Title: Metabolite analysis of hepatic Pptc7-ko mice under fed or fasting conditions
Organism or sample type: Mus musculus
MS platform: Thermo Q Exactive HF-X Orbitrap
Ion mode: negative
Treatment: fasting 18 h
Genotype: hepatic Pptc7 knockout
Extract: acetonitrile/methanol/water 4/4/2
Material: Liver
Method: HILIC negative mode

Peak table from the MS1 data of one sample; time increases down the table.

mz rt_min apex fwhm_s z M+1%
116.025 6.35 1.9e6 16 - -
93.009 6.35 1.3e6 41 - -
760.493 6.38 4.2e6 24 - -
848.542 6.38 1.1e6 16 - -
776.525 6.38 8.0e5 16 - -
192.070 6.38 7.3e5 41 - -
84.950 6.40 3.6e6 5 - -
327.233 6.40 6.5e5 31 - -
485.283 6.42 1.5e6 66 - -
116.934 6.42 1.3e6 32 - -
936.475 6.42 1.0e6 15 - -
513.526 6.42 6.6e5 8 1 23
761.497 6.44 1.9e6 20 - -
844.512 6.46 2.4e6 19 1 49
111.008 6.49 2.7e6 8 - -
736.494 6.50 4.6e6 15 1 45
820.512 6.50 9.4e5 13 - -
752.524 6.50 9.2e5 15 - -
99.008 6.51 3.5e6 10 - -
91.029 6.51 1.1e6 6 - -
98.024 6.52 1.9e6 31 - -
124.001 6.58 1.7e6 9 - -
119.975 6.61 3.2e6 54 - -
116.025 6.63 1.7e6 8 - -
71.013 6.64 2.4e6 44 - -
328.964 6.64 1.1e6 29 - -
352.858 6.64 9.5e5 38 1 28
430.836 6.66 1.1e6 97 - -
197.031 6.67 2.4e6 23 - -
111.008 6.68 3.3e6 20 - -
370.869 6.70 5.4e6 95 1 26
162.939 6.70 1.1e6 273 - -
253.145 6.70 9.3e5 17 - -
822.527 6.70 7.5e5 9 - -
129.019 6.71 5.0e6 94 - -
99.008 6.71 4.0e6 19 - -
156.004 6.71 1.8e6 337 - -
156.066 6.71 1.1e6 11 - -
204.066 6.74 2.1e6 21 - -
179.034 6.74 6.6e5 27 - -
